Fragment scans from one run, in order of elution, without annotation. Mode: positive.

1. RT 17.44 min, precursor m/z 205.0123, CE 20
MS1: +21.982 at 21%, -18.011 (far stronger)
strong (>30%): 104.996

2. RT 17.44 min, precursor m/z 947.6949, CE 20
strong (>30%): 597.020 515.016 433.011 269.005
medium (5-30%): 925.026 843.034 829.021 761.030 679.021 583.006 516.021 500.999

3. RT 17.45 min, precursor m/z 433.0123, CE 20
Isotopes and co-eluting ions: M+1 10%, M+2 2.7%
strong (>30%): 269.005 187.001 104.996
medium (5-30%): 270.009
weak (<5%): 188.004

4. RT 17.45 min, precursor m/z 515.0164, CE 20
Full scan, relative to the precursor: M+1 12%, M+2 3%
strong (>30%): 433.012 269.004 187.000 104.996
medium (5-30%): 515.017 351.008 270.008
weak (<5%): 434.016 188.004

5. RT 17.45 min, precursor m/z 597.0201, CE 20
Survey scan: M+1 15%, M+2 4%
strong (>30%): 433.012 269.004 187.000
medium (5-30%): 515.016 351.008 270.008 104.996
weak (<5%): 597.020 516.019 434.016

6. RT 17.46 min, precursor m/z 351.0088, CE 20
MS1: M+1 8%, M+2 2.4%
strong (>30%): 187.001 104.996
medium (5-30%): 269.004

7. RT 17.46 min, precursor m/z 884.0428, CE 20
strong (>30%): 679.024 597.018 515.016 433.012 269.005
medium (5-30%): 844.034 843.031 761.025 680.028 598.024 516.019 434.016 351.010 187.001
weak (<5%): 762.029 517.020

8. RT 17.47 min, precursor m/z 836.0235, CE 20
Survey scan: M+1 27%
strong (>30%): 515.016 433.012 269.004
medium (5-30%): 829.019 761.023 747.009 680.024 679.024 665.008 598.024 597.019 583.006 516.018 500.998 434.015 418.996 351.008 187.002

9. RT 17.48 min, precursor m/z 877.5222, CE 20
strong (>30%): 597.020 515.016 433.013 269.005
medium (5-30%): 843.030 829.015 761.024 747.012 680.023 679.028 665.010 598.020 583.006 516.028 501.001 434.016 418.996 351.012

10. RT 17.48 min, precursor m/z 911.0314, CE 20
strong (>30%): 747.014 679.022 665.006 597.020 583.004 515.015 501.001 433.013 418.997 269.004
medium (5-30%): 829.017 761.030 598.021 516.017

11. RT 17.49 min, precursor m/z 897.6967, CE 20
strong (>30%): 679.021 597.021 515.015 433.013 269.005
medium (5-30%): 843.022 761.024 516.020

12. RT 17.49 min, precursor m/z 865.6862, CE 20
strong (>30%): 679.025 515.016 433.013 269.005
medium (5-30%): 843.045 761.027 665.008 597.017 516.016 500.999 418.998 351.008

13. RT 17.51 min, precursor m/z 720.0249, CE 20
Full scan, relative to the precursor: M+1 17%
strong (>30%): 515.016 433.011 269.004
medium (5-30%): 679.026 598.026 597.018 516.021 434.015 351.007 270.008 187.000 104.996
weak (<5%): 680.031 517.018

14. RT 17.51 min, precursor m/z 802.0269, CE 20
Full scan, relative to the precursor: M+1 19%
strong (>30%): 597.020 515.016 433.012 269.004
medium (5-30%): 761.027 679.021 516.018 434.015 351.007 187.001
weak (<5%): 762.027 680.028 598.023 270.008

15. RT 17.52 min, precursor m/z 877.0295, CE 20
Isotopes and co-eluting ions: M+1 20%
strong (>30%): 597.018 515.016 433.012 269.003
medium (5-30%): 843.031 829.015 761.034 747.014 679.023 665.010 598.022 583.007 516.015 500.999 434.017 418.996 351.009

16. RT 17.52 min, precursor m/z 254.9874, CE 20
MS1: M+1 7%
strong (>30%): 104.996
medium (5-30%): 187.000 90.980
weak (<5%): 172.985

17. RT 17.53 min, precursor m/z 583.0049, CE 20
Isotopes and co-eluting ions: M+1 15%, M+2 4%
strong (>30%): 418.995 269.004 254.988 187.000
medium (5-30%): 583.006 515.016 501.001 433.012 270.008 104.996
weak (<5%): 502.004 420.002 351.010 172.984

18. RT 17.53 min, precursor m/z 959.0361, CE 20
strong (>30%): 679.026 597.019 515.017 433.013 269.004
medium (5-30%): 925.041 911.019 843.034 829.015 761.029 747.009 665.011 516.019 500.999 418.998

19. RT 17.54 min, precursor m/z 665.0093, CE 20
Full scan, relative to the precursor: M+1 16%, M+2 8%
strong (>30%): 515.014 500.999 433.012 269.004
medium (5-30%): 665.007 583.002 516.020 502.007 418.996 351.006 270.008 254.989 187.000 104.996
weak (<5%): 597.022 434.017 419.997 336.992

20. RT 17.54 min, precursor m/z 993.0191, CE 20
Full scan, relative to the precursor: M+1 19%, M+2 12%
strong (>30%): 993.025 829.013 679.022 665.003 597.020 515.016 500.999 433.011 269.005
medium (5-30%): 843.027 761.021 747.005

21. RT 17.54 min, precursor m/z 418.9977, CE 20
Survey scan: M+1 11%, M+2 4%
strong (>30%): 269.004 187.001 104.996
medium (5-30%): 254.988 172.984 90.980

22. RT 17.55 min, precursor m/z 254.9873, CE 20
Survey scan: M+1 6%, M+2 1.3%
strong (>30%): 104.996
medium (5-30%): 187.001 90.980
weak (<5%): 172.985

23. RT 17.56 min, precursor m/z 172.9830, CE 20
strong (>30%): 104.996 90.980
medium (5-30%): 70.068

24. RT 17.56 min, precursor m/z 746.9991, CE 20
strong (>30%): 597.021 583.003 515.014 500.999 433.012 418.996 269.004
medium (5-30%): 679.025 665.006 584.002 516.018 502.008 434.012 419.997 351.006 270.007 254.988 187.000

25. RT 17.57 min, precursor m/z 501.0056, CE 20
strong (>30%): 418.997 269.004 254.989 187.000 104.996
medium (5-30%): 433.014 351.009 336.992 270.008 172.985 90.980
weak (<5%): 500.999 420.000

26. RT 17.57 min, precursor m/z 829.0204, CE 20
strong (>30%): 829.014 665.009 515.015 501.001 433.011 269.004
medium (5-30%): 747.017 679.023 666.008 597.020 583.003 516.022 502.002 434.022 418.998 351.008 254.990

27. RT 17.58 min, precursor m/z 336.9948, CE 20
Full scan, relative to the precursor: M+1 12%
strong (>30%): 187.000 104.996
medium (5-30%): 269.004 254.988 172.985 90.980

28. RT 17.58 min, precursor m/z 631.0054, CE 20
strong (>30%): 515.015 433.011 269.004
medium (5-30%): 597.021 583.001 516.020 501.000 434.013 418.997 351.009 270.008 254.988 187.000 104.996

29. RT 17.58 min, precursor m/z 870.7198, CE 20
strong (>30%): 597.021 515.017 433.014 269.005
medium (5-30%): 843.030 761.032 679.024 516.023 501.001 351.010 187.002

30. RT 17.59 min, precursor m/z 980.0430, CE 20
strong (>30%): 843.030 679.024 597.021 515.018 433.010 269.004
medium (5-30%): 761.024

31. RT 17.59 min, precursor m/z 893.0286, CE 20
strong (>30%): 843.032 597.024 515.015 433.014 269.004
medium (5-30%): 761.026 679.022 501.001 351.009

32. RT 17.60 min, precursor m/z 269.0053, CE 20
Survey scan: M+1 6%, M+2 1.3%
strong (>30%): 104.996
medium (5-30%): 187.001
weak (<5%): 106.000

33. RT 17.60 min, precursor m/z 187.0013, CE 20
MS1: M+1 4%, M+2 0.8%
strong (>30%): 104.996

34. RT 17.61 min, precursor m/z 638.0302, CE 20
strong (>30%): 515.016 433.012 269.004
medium (5-30%): 597.018 516.018 434.015 351.008 270.009 187.001 104.996

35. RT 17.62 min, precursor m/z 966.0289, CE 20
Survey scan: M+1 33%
strong (>30%): 925.035 843.031 761.024 679.026 597.021 515.016 433.012
medium (5-30%): 966.039 926.034 844.027 762.034 680.028 598.024 516.020 351.008 269.004

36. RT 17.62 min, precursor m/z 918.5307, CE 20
strong (>30%): 679.026 597.023 515.017 433.013 269.004
medium (5-30%): 911.020 844.043 843.032 829.016 761.022 747.015 665.012 598.027 583.005 516.018 501.002 419.000 351.005

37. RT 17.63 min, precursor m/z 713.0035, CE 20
strong (>30%): 515.017 433.014 269.005
medium (5-30%): 679.025 665.011 597.018 583.002 516.019 501.002 434.017 418.997 351.009 270.009 254.988 187.001 104.996
weak (<5%): 502.003

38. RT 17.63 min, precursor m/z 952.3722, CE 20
strong (>30%): 597.020 515.018 433.012 269.004
medium (5-30%): 843.028 761.031 679.023 583.000 516.018

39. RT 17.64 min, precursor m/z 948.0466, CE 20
strong (>30%): 679.023 597.021 515.017 501.000 433.010 269.004
medium (5-30%): 925.038 843.022 829.014 761.029 583.001 516.021

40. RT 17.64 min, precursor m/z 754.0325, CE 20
strong (>30%): 515.015 501.002 433.013 269.004
medium (5-30%): 747.011 679.026 665.007 597.022 583.000 516.018 502.003 434.013 418.996 351.008 270.008 254.989 187.001 104.996

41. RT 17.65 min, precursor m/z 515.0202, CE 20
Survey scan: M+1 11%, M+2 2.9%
strong (>30%): 269.005 187.000 104.996
medium (5-30%): 515.016 433.012 351.008 270.008

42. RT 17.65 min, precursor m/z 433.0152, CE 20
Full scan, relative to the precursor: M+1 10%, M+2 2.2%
strong (>30%): 269.004 187.001 104.996
weak (<5%): 270.008

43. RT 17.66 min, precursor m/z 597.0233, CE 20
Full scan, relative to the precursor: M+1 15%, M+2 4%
strong (>30%): 433.012 269.004 187.000
medium (5-30%): 597.020 515.016 351.008 270.008 104.996
weak (<5%): 516.020 434.016

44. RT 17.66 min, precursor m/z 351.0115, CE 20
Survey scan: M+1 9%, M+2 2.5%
strong (>30%): 187.001 104.996
medium (5-30%): 269.004

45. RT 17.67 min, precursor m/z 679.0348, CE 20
strong (>30%): 515.016 433.013 269.004
medium (5-30%): 679.025 597.019 516.019 434.017 351.009 270.008 187.001 104.996

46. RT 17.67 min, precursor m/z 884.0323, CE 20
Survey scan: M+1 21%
strong (>30%): 679.024 597.022 515.017 433.013 269.004
medium (5-30%): 844.038 843.032 762.030 761.033 680.028 598.024 516.018 434.018 351.012
weak (<5%): 517.020

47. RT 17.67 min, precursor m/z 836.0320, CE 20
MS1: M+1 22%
strong (>30%): 515.016 433.013 269.005
medium (5-30%): 829.012 761.026 747.015 680.028 679.025 665.006 597.020 583.007 516.019 501.000 434.018 418.996 351.011 270.008 254.989

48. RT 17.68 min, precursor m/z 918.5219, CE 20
strong (>30%): 679.023 597.019 515.017 433.011 269.005
medium (5-30%): 911.022 844.035 843.028 829.020 761.026 747.016 680.028 665.010 583.005 516.021 500.999 418.993 351.008

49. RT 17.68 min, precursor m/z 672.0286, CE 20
strong (>30%): 515.016 433.012 269.004
medium (5-30%): 665.002 597.021 583.001 516.021 501.000 434.016 418.996 351.009 270.008 254.989 187.000 104.996
weak (<5%): 502.002

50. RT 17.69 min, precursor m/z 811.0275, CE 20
strong (>30%): 515.015 433.014 269.004
medium (5-30%): 761.036 679.018 597.018 500.997 351.010

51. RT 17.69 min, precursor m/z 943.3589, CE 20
strong (>30%): 679.021 597.023 515.017 433.015 269.005
medium (5-30%): 761.024

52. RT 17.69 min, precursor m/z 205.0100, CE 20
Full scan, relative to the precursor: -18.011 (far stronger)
strong (>30%): 104.996

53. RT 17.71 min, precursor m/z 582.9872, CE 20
strong (>30%): 433.012 418.997 269.004 187.001
medium (5-30%): 515.017 501.001 270.007 254.989 172.985 104.997
weak (<5%): 502.001 434.017 351.008 336.992

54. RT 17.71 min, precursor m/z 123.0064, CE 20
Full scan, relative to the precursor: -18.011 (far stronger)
strong (>30%): 81.035

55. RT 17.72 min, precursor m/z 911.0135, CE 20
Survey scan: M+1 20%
strong (>30%): 911.019 747.011 665.013 597.020 515.016 500.999 433.012 269.005
medium (5-30%): 829.011 679.018 583.002 516.021 418.999 351.009

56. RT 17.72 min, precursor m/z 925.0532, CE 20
strong (>30%): 761.029 679.023 597.020 515.016 433.012
medium (5-30%): 844.036 843.031 762.028 680.028 598.020 516.021 434.016 269.004
weak (<5%): 517.028 351.006

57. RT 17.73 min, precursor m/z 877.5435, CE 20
strong (>30%): 679.028 597.020 515.016 433.013 269.006
medium (5-30%): 843.037 829.013 761.029 747.014 665.008 583.009 516.017 501.001 434.015 418.997 351.006

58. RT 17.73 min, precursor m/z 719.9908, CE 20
strong (>30%): 515.016 433.012 269.004
medium (5-30%): 679.025 598.022 597.019 516.018 434.017 351.008 270.008 187.000 104.996
weak (<5%): 680.030 517.020 435.021

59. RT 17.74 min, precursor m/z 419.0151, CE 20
strong (>30%): 269.004 187.000 104.996
medium (5-30%): 254.988 172.984 90.981

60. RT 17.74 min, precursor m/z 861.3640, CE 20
strong (>30%): 597.018 515.016 433.012 269.004
medium (5-30%): 679.026 501.000 351.007

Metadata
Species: Homo sapiens
Mass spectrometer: Bruker Impact II QqTOF
Material: serum
Method: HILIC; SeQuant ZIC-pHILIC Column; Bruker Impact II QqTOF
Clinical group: decompensated NAFLD-related cirrhosis
Run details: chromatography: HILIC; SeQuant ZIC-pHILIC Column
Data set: Cirrhosis-related metabolomics study
